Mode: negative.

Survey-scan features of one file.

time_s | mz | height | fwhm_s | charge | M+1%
971 | 1033.779 | 1.3e1 | 6 | - | -
971 | 706.481 | 1.5e1 | 6 | - | -
973 | 485.288 | 4.7e1 | 5 | - | -
973 | 216.853 | 3.1e1 | 6 | - | -
973 | 183.858 | 1.7e1 | 5 | - | -
973 | 198.867 | 1.7e1 | 4 | - | -
973 | 190.863 | 7.1e0 | 4 | - | -
973 | 713.176 | 3.4e1 | 9 | - | -
973 | 437.342 | 3.2e1 | 7 | - | -
973 | 466.344 | 3.1e1 | 6 | - | -
973 | 916.695 | 1.9e1 | 6 | - | -
973 | 713.490 | 1.6e1 | 4 | - | -
974 | 705.467 | 2.9e1 | 6 | - | -
974 | 395.259 | 3.2e1 | 4 | - | -
974 | 325.185 | 2.6e1 | 6 | - | -
974 | 815.527 | 2.2e1 | 5 | - | -
974 | 222.840 | 2.0e1 | 7 | - | -
974 | 486.285 | 1.9e1 | 4 | - | -
974 | 667.497 | 1.4e1 | 6 | - | -
975 | 669.504 | 3.6e1 | 5 | - | -
975 | 783.462 | 9.1e0 | 4 | - | -
975 | 777.560 | 8.4e0 | 4 | - | -
976 | 980.790 | 5.9e1 | 6 | - | -
976 | 657.524 | 2.6e1 | 7 | - | -
976 | 805.621 | 5.4e1 | 24 | - | -
976 | 283.781 | 2.1e1 | 6 | - | -
977 | 144.927 | 5.0e1 | 3 | - | -
977 | 697.497 | 4.5e1 | 12 | - | -
977 | 184.864 | 3.7e1 | 16 | - | -
977 | 395.265 | 3.3e1 | 4 | - | -
977 | 845.610 | 2.7e1 | 6 | - | -
977 | 102.940 | 2.5e1 | 5 | - | -
977 | 217.857 | 9.1e0 | 4 | - | -
978 | 925.245 | 2.8e1 | 7 | - | -
978 | 216.859 | 2.3e1 | 5 | - | -
978 | 803.574 | 1.4e1 | 4 | - | -
978 | 967.801 | 5.4e1 | 6 | - | -
978 | 806.621 | 3.7e1 | 4 | - | -
978 | 114.937 | 3.1e1 | 8 | - | -
978 | 293.176 | 2.0e1 | 7 | - | -
978 | 197.861 | 1.9e1 | 10 | - | -
979 | 741.431 | 2.6e1 | 5 | - | -
979 | 706.491 | 2.3e1 | 3 | - | -
979 | 1148.846 | 2.1e1 | 4 | - | -
979 | 629.448 | 1.9e1 | 6 | - | -
979 | 916.705 | 1.6e1 | 6 | - | -
979 | 714.194 | 1.3e1 | 4 | - | -
979 | 1108.876 | 1.1e1 | 4 | - | -
979 | 1175.845 | 1.0e1 | 5 | - | -
979 | 160.926 | 7.2e0 | 4 | - | -
980 | 453.340 | 5.2e1 | 7 | - | -
980 | 325.189 | 1.4e1 | 4 | - | -
980 | 197.856 | 1.0e1 | 7 | - | -
980 | 445.079 | 3.7e1 | 5 | - | -
980 | 1122.858 | 2.4e1 | 3 | - | -
981 | 915.681 | 3.6e1 | 5 | - | -
981 | 953.780 | 1.5e1 | 3 | - | -
981 | 437.350 | 4.7e1 | 3 | - | -
981 | 901.685 | 3.4e1 | 3 | - | -
981 | 846.613 | 2.7e1 | 4 | - | -
981 | 1047.776 | 2.2e1 | 6 | - | -
982 | 1102.812 | 1.9e1 | 4 | - | -
982 | 832.630 | 1.6e1 | 7 | - | -
982 | 1071.761 | 7.1e0 | 4 | - | -
982 | 904.681 | 2.1e1 | 4 | - | -
982 | 1104.872 | 9.1e0 | 7 | - | -
983 | 466.346 | 3.1e1 | 4 | - | -
983 | 782.420 | 2.5e1 | 4 | - | -
983 | 198.866 | 2.0e1 | 5 | - | -
983 | 982.793 | 1.5e1 | 4 | - | -
983 | 182.987 | 1.1e1 | 5 | - | -
983 | 713.183 | 3.6e1 | 8 | 1 | 56
983 | 1147.837 | 3.1e1 | 5 | - | -
983 | 887.697 | 2.3e1 | 3 | - | -
983 | 216.856 | 2.2e1 | 12 | - | -
983 | 963.770 | 1.5e1 | 5 | - | -
983 | 930.686 | 1.2e1 | 6 | - | -
984 | 1137.832 | 1.4e1 | 3 | - | -
984 | 925.230 | 4.0e1 | 3 | - | -
984 | 1173.783 | 1.3e1 | 3 | - | -
984 | 123.904 | 1.1e1 | 5 | - | -
985 | 697.496 | 4.5e1 | 6 | - | -
985 | 708.481 | 2.0e1 | 5 | - | -
985 | 1048.809 | 1.6e1 | 5 | - | -
985 | 437.331 | 5.0e1 | 5 | - | -
985 | 144.925 | 4.4e1 | 16 | - | -
985 | 706.486 | 3.5e1 | 7 | - | -
985 | 831.619 | 3.4e1 | 5 | - | -
985 | 134.899 | 2.6e1 | 3 | - | -
985 | 968.785 | 2.0e1 | 6 | - | -
985 | 1092.829 | 1.6e1 | 4 | - | -
985 | 1118.842 | 1.6e1 | 5 | - | -
986 | 1134.857 | 5.2e1 | 5 | - | -
986 | 715.511 | 2.0e1 | 3 | - | -
986 | 118.930 | 2.0e1 | 5 | - | -
986 | 1049.762 | 1.7e1 | 6 | - | -
986 | 1160.859 | 1.3e1 | 4 | - | -
987 | 669.496 | 4.5e1 | 5 | - | -
987 | 144.928 | 3.7e1 | 7 | - | -
987 | 981.780 | 3.3e1 | 8 | - | -
987 | 851.427 | 2.5e1 | 3 | - | -
987 | 807.625 | 2.2e1 | 6 | - | -
987 | 1130.825 | 1.7e1 | 4 | - | -
987 | 1033.748 | 1.9e1 | 5 | - | -
987 | 509.350 | 1.4e1 | 5 | - | -
988 | 1136.854 | 2.1e1 | 6 | - | -
988 | 202.860 | 1.3e1 | 6 | - | -
988 | 201.861 | 3.5e1 | 19 | - | -
988 | 740.347 | 2.9e1 | 4 | - | -
988 | 993.788 | 2.5e1 | 11 | - | -
988 | 1064.794 | 1.0e1 | 8 | - | -
988 | 574.070 | 9.9e0 | 5 | - | -
989 | 642.434 | 1.1e1 | 3 | - | -
989 | 543.430 | 2.2e1 | 4 | - | -
989 | 926.215 | 1.9e1 | 6 | - | -
989 | 1001.231 | 1.3e1 | 5 | - | -
990 | 981.801 | 4.4e1 | 12 | - | -
990 | 485.281 | 4.3e1 | 17 | 1 | 32
990 | 437.344 | 3.4e1 | 5 | - | -
990 | 713.186 | 2.9e1 | 3 | - | -
990 | 1090.819 | 2.0e1 | 5 | - | -
990 | 997.766 | 1.4e1 | 4 | - | -
990 | 695.518 | 1.3e1 | 4 | - | -
990 | 982.770 | 1.5e1 | 3 | - | -
990 | 283.778 | 1.4e1 | 6 | - | -
990 | 102.934 | 1.4e1 | 4 | - | -
990 | 963.796 | 1.3e1 | 5 | - | -
990 | 640.412 | 1.2e1 | 4 | - | -
991 | 395.266 | 2.7e1 | 4 | - | -
991 | 773.465 | 1.2e1 | 3 | - | -
991 | 686.503 | 3.6e1 | 5 | - | -
991 | 1136.837 | 2.4e1 | 5 | - | -
991 | 714.192 | 1.6e1 | 7 | - | -
991 | 1099.820 | 1.1e1 | 4 | - | -
991 | 1196.900 | 9.7e0 | 4 | - | -
992 | 903.691 | 3.6e1 | 3 | - | -
992 | 222.846 | 1.7e1 | 3 | - | -
992 | 1064.794 | 1.0e1 | 8 | - | -
992 | 805.613 | 5.2e1 | 10 | - | -
992 | 134.897 | 3.4e1 | 12 | - | -
992 | 509.352 | 2.3e1 | 5 | - | -
992 | 995.801 | 1.6e1 | 2 | - | -
993 | 293.184 | 3.0e1 | 5 | - | -
994 | 997.787 | 1.7e1 | 4 | - | -
994 | 740.347 | 5.0e1 | 10 | - | -
994 | 1296.951 | 1.0e1 | 4 | - | -
995 | 553.250 | 2.8e1 | 3 | - | -
995 | 222.844 | 1.4e1 | 9 | - | -
995 | 1115.804 | 1.4e1 | 5 | - | -
995 | 1035.791 | 1.3e1 | 4 | - | -
995 | 102.937 | 1.9e1 | 4 | - | -
995 | 1217.772 | 1.1e1 | 4 | - | -
996 | 1122.860 | 3.7e1 | 5 | - | -
996 | 759.609 | 2.6e1 | 5 | - | -
996 | 806.630 | 4.3e1 | 5 | - | -
996 | 741.356 | 2.5e1 | 4 | - | -
996 | 1143.803 | 1.8e1 | 5 | - | -
996 | 1295.933 | 1.8e1 | 3 | - | -
997 | 1147.850 | 3.9e1 | 5 | - | -
997 | 1091.818 | 3.4e1 | 9 | - | -
997 | 713.186 | 3.3e1 | 7 | - | -
997 | 1108.902 | 2.9e1 | 6 | - | -
997 | 1090.822 | 2.3e1 | 6 | - | -
998 | 1135.860 | 5.5e1 | 14 | - | -
998 | 485.278 | 3.1e1 | 5 | 1 | 36
998 | 628.446 | 1.3e1 | 4 | - | -
998 | 1002.281 | 1.2e1 | 5 | - | -
998 | 577.445 | 1.1e1 | 3 | - | -
998 | 495.330 | 3.2e1 | 3 | - | -
998 | 395.264 | 2.8e1 | 4 | - | -
998 | 1167.837 | 2.1e1 | 5 | - | -
998 | 1001.250 | 1.2e1 | 7 | - | -
999 | 831.626 | 4.8e1 | 6 | - | -
999 | 996.763 | 1.7e1 | 5 | - | -
999 | 871.670 | 1.7e1 | 3 | - | -
999 | 1131.848 | 1.7e1 | 5 | - | -
999 | 655.510 | 3.4e1 | 3 | - | -
1000 | 968.821 | 2.6e1 | 3 | - | -
1000 | 1091.839 | 4.2e1 | 4 | - | -
1000 | 1122.848 | 4.2e1 | 6 | - | -
1000 | 831.613 | 3.6e1 | 9 | - | -
1000 | 627.446 | 3.2e1 | 10 | - | -
1000 | 1065.730 | 2.7e1 | 6 | - | -
1000 | 1007.763 | 1.4e1 | 3 | - | -
1000 | 787.545 | 1.2e1 | 5 | - | -
1000 | 132.996 | 7.1e0 | 7 | - | -
1001 | 712.501 | 5.4e1 | 10 | - | -
1001 | 437.346 | 3.2e1 | 6 | - | -
1001 | 931.671 | 2.0e1 | 4 | - | -
1001 | 1143.855 | 2.0e1 | 5 | - | -
1001 | 773.562 | 1.9e1 | 3 | - | -
1001 | 669.500 | 4.8e1 | 4 | - | -
1001 | 832.645 | 3.2e1 | 4 | - | -
1001 | 916.683 | 2.8e1 | 6 | - | -
1001 | 1224.893 | 2.4e1 | 8 | 1 | 75
1001 | 926.236 | 2.3e1 | 4 | - | -
1001 | 920.705 | 1.1e1 | 6 | - | -
1001 | 734.473 | 9.1e0 | 6 | - | -
1002 | 1048.794 | 3.1e1 | 9 | - | -
1002 | 847.606 | 2.9e1 | 9 | - | -
1002 | 1224.871 | 1.9e1 | 5 | - | -
1002 | 713.175 | 3.2e1 | 9 | - | -
1002 | 1049.785 | 2.8e1 | 5 | - | -
1002 | 698.513 | 2.5e1 | 4 | - | -
1002 | 808.628 | 1.3e1 | 3 | - | -
1003 | 985.784 | 2.6e1 | 5 | - | -
1003 | 691.526 | 2.3e1 | 4 | - | -
1003 | 1104.832 | 2.3e1 | 4 | - | -
1003 | 656.510 | 1.9e1 | 8 | - | -
1003 | 913.644 | 1.4e1 | 3 | - | -
1004 | 1281.928 | 2.8e1 | 5 | - | -
1004 | 1063.773 | 2.3e1 | 5 | - | -
1004 | 871.649 | 2.1e1 | 3 | - | -
1004 | 1061.765 | 1.8e1 | 5 | - | -
1004 | 125.906 | 1.1e1 | 3 | - | -
1004 | 1211.893 | 3.0e1 | 4 | - | -
1005 | 904.696 | 4.5e1 | 5 | - | -
1005 | 1136.852 | 4.3e1 | 7 | - | -
1005 | 1149.855 | 4.1e1 | 7 | - | -
1005 | 915.672 | 3.8e1 | 4 | - | -
1005 | 479.326 | 2.6e1 | 8 | - | -
1005 | 1224.922 | 2.6e1 | 4 | - | -
1005 | 1253.891 | 2.2e1 | 4 | - | -
1005 | 1011.776 | 1.6e1 | 4 | - | -
1005 | 1102.835 | 3.8e1 | 6 | 1 | 89
1005 | 1209.911 | 3.1e1 | 3 | - | -
1005 | 481.336 | 2.6e1 | 5 | - | -
1005 | 509.358 | 2.1e1 | 5 | - | -
1005 | 686.511 | 1.8e1 | 6 | - | -
1005 | 1027.796 | 1.4e1 | 4 | - | -
1006 | 698.490 | 3.2e1 | 6 | - | -
1006 | 1309.943 | 2.5e1 | 5 | - | -
1006 | 964.760 | 1.9e1 | 5 | - | -
1006 | 947.681 | 1.4e1 | 4 | - | -
1006 | 1208.830 | 1.1e1 | 4 | - | -
1006 | 968.794 | 3.5e1 | 6 | - | -
1006 | 681.511 | 2.5e1 | 4 | - | -
1006 | 929.699 | 2.3e1 | 4 | - | -
1007 | 1118.857 | 4.0e1 | 7 | - | -
1007 | 114.937 | 2.8e1 | 12 | - | -
1007 | 1129.827 | 2.8e1 | 5 | - | -
1007 | 1063.793 | 2.7e1 | 4 | - | -
1007 | 705.474 | 2.1e1 | 5 | - | -
1007 | 1142.897 | 1.6e1 | 3 | - | -
1007 | 486.279 | 1.6e1 | 5 | - | -
1007 | 466.345 | 4.2e1 | 7 | - | -
1007 | 997.785 | 2.7e1 | 7 | - | -
1007 | 1085.835 | 2.0e1 | 5 | - | -
1007 | 1227.909 | 1.9e1 | 4 | - | -
1007 | 886.678 | 1.5e1 | 5 | - | -
1008 | 831.644 | 4.1e1 | 5 | - | -
1008 | 485.286 | 4.1e1 | 19 | - | -
1008 | 1109.820 | 2.6e1 | 4 | - | -
1008 | 1115.818 | 2.2e1 | 5 | - | -
1008 | 1351.979 | 2.1e1 | 3 | - | -
1008 | 1056.749 | 1.8e1 | 7 | - | -
1008 | 1152.850 | 2.1e1 | 7 | - | -
1008 | 1176.866 | 1.9e1 | 4 | - | -
1009 | 1048.791 | 4.8e1 | 5 | - | -
1009 | 645.516 | 1.7e1 | 6 | - | -
1009 | 136.896 | 1.2e1 | 5 | - | -
1009 | 889.703 | 5.9e1 | 6 | 1 | 41
1009 | 993.780 | 4.1e1 | 11 | - | -
1009 | 655.505 | 4.0e1 | 6 | - | -
1009 | 627.438 | 3.5e1 | 5 | - | -
1009 | 1224.870 | 2.2e1 | 6 | - | -
1009 | 1163.863 | 2.1e1 | 7 | - | -
1009 | 872.651 | 1.7e1 | 7 | - | -
1009 | 1027.820 | 1.2e1 | 6 | - | -
1009 | 1166.842 | 1.1e1 | 4 | - | -
1009 | 1269.968 | 1.0e1 | 4 | - | -
1010 | 807.619 | 3.7e1 | 6 | - | -
1010 | 1338.006 | 2.7e1 | 8 | - | -
1010 | 125.931 | 1.7e1 | 3 | - | -
1010 | 1101.838 | 6.0e1 | 14 | - | -
1010 | 1149.860 | 4.6e1 | 5 | - | -
1010 | 1282.938 | 3.7e1 | 10 | - | -
1010 | 1118.836 | 3.3e1 | 10 | - | -
1010 | 1195.876 | 2.9e1 | 4 | - | -
1010 | 395.260 | 2.3e1 | 6 | - | -
1010 | 910.708 | 2.2e1 | 4 | - | -
1010 | 1237.876 | 2.0e1 | 4 | - | -
1011 | 1033.777 | 5.8e1 | 10 | - | -
1011 | 845.625 | 4.9e1 | 8 | - | -
1011 | 453.333 | 3.9e1 | 21 | - | -
1011 | 1197.915 | 3.5e1 | 3 | - | -
1011 | 1093.818 | 3.1e1 | 5 | - | -
1011 | 1066.770 | 2.3e1 | 4 | - | -
1011 | 926.238 | 2.2e1 | 3 | - | -
1011 | 1153.840 | 1.9e1 | 5 | - | -
1011 | 806.619 | 5.6e1 | 5 | - | -
1011 | 1049.800 | 3.9e1 | 6 | - | -
1011 | 963.769 | 3.6e1 | 6 | - | -
1011 | 983.782 | 3.3e1 | 8 | - | -
1011 | 1064.782 | 2.7e1 | 8 | - | -
1011 | 987.758 | 2.6e1 | 5 | - | -
1011 | 790.537 | 2.1e1 | 7 | - | -
1011 | 1253.889 | 2.0e1 | 2 | - | -
1011 | 182.991 | 1.5e1 | 10 | - | -
1012 | 919.671 | 4.8e1 | 5 | - | -
1012 | 1225.896 | 3.4e1 | 5 | - | -
1012 | 1283.932 | 3.2e1 | 6 | - | -
1012 | 713.188 | 2.8e1 | 4 | - | -
1012 | 891.696 | 2.6e1 | 5 | - | -
1012 | 1204.861 | 1.7e1 | 4 | - | -
1012 | 968.814 | 5.4e1 | 11 | - | -
1012 | 574.440 | 5.2e1 | 8 | - | -
1012 | 1136.871 | 5.1e1 | 5 | 1 | 54
1012 | 1049.771 | 4.4e1 | 10 | - | -
1012 | 1108.853 | 4.4e1 | 9 | - | -
1012 | 1141.842 | 3.8e1 | 12 | - | -
1012 | 1295.927 | 3.5e1 | 7 | 1 | 83
1012 | 1099.820 | 3.1e1 | 7 | - | -
1012 | 1013.795 | 2.9e1 | 4 | - | -
1012 | 943.692 | 2.5e1 | 6 | - | -
1012 | 930.680 | 2.3e1 | 8 | - | -
1012 | 1087.830 | 2.2e1 | 6 | - | -
1013 | 1281.952 | 3.2e1 | 6 | - | -
1013 | 933.678 | 2.8e1 | 7 | - | -
1013 | 693.512 | 2.8e1 | 5 | - | -
1013 | 1051.774 | 2.4e1 | 8 | - | -
1013 | 822.607 | 2.4e1 | 5 | - | -
1013 | 1309.946 | 2.4e1 | 5 | - | -
1013 | 1158.848 | 2.2e1 | 5 | - | -
1013 | 1154.865 | 1.8e1 | 6 | - | -
1013 | 923.671 | 3.7e1 | 5 | - | -
1013 | 1034.771 | 3.4e1 | 2 | - | -
1013 | 1063.755 | 3.0e1 | 6 | - | -
1013 | 998.782 | 2.6e1 | 5 | - | -
1013 | 1240.906 | 2.6e1 | 6 | - | -
1013 | 1175.859 | 2.0e1 | 4 | - | -
1013 | 944.713 | 1.8e1 | 3 | - | -
1014 | 1102.822 | 4.9e1 | 6 | - | -
1014 | 953.774 | 4.8e1 | 9 | - | -
1014 | 1138.858 | 2.5e1 | 5 | - | -
1014 | 1227.919 | 1.9e1 | 5 | - | -
1014 | 102.936 | 1.6e1 | 5 | - | -
1014 | 585.394 | 5.8e1 | 4 | - | -
1014 | 1091.844 | 5.8e1 | 7 | 1 | 86
1014 | 1089.836 | 5.6e1 | 12 | - | -
1014 | 1035.769 | 3.6e1 | 4 | - | -
1014 | 1150.865 | 2.6e1 | 5 | - | -
1015 | 453.324 | 4.5e1 | 5 | - | -
1015 | 759.613 | 3.9e1 | 5 | - | -
1015 | 871.668 | 3.4e1 | 7 | - | -
1015 | 1157.851 | 2.3e1 | 7 | - | -
1015 | 1219.816 | 2.2e1 | 5 | - | -
1015 | 1311.946 | 2.1e1 | 5 | - | -
1015 | 1003.787 | 1.5e1 | 3 | - | -
1015 | 1064.765 | 3.2e1 | 5 | - | -
1015 | 1338.016 | 2.9e1 | 4 | - | -
1015 | 1196.878 | 2.3e1 | 8 | - | -
1015 | 482.341 | 2.2e1 | 6 | - | -
1015 | 1124.840 | 1.8e1 | 3 | - | -
1015 | 1153.826 | 1.7e1 | 4 | - | -
1016 | 994.766 | 2.5e1 | 4 | - | -
1016 | 927.704 | 1.4e1 | 5 | - | -
1016 | 1325.944 | 1.1e1 | 5 | - | -
1016 | 705.487 | 2.4e1 | 5 | - | -
1016 | 1176.877 | 2.2e1 | 5 | - | -
1016 | 1070.808 | 1.8e1 | 7 | - | -
1017 | 916.683 | 5.8e1 | 12 | - | -
1017 | 713.176 | 2.3e1 | 4 | - | -
1017 | 1131.841 | 3.4e1 | 3 | - | -
1017 | 1179.876 | 2.0e1 | 5 | - | -
1018 | 695.513 | 3.1e1 | 8 | - | -
1018 | 1034.780 | 3.8e1 | 7 | - | -
1018 | 999.821 | 3.8e1 | 4 | - | -
1018 | 807.630 | 3.6e1 | 5 | - | -
1018 | 613.458 | 2.8e1 | 4 | - | -
1018 | 913.695 | 2.7e1 | 3 | - | -
1018 | 686.503 | 2.1e1 | 4 | - | -
1018 | 945.686 | 1.9e1 | 6 | - | -
1018 | 486.286 | 1.8e1 | 4 | - | -
1019 | 655.507 | 3.7e1 | 6 | - | -
1019 | 917.676 | 3.4e1 | 11 | - | -
1019 | 1063.786 | 2.9e1 | 5 | - | -
1019 | 816.614 | 2.5e1 | 4 | - | -
1019 | 1117.853 | 4.7e1 | 9 | - | -
1019 | 144.925 | 2.8e1 | 21 | - | -
1020 | 577.445 | 5.3e1 | 5 | - | -
1020 | 943.708 | 2.1e1 | 3 | - | -
1020 | 293.183 | 2.0e1 | 3 | - | -
1020 | 1171.815 | 1.6e1 | 6 | - | -
1020 | 485.289 | 4.8e1 | 15 | - | -
1020 | 1066.739 | 3.3e1 | 7 | - | -
1021 | 1104.826 | 3.8e1 | 3 | - | -
1021 | 930.686 | 2.7e1 | 4 | - | -
1021 | 954.778 | 2.2e1 | 6 | - | -
1021 | 1178.845 | 2.4e1 | 9 | - | -
1022 | 994.794 | 5.1e1 | 8 | 1 | 91
1022 | 1011.805 | 5.1e1 | 4 | - | -
1022 | 829.616 | 4.3e1 | 8 | - | -
1022 | 711.492 | 4.2e1 | 7 | - | -
1022 | 1179.855 | 3.4e1 | 4 | - | -
1022 | 899.673 | 3.0e1 | 4 | - | -
1022 | 1142.835 | 2.9e1 | 3 | - | -
1022 | 693.523 | 2.9e1 | 5 | - | -
1022 | 913.688 | 2.9e1 | 12 | - | -
1022 | 1227.891 | 2.7e1 | 6 | - | -
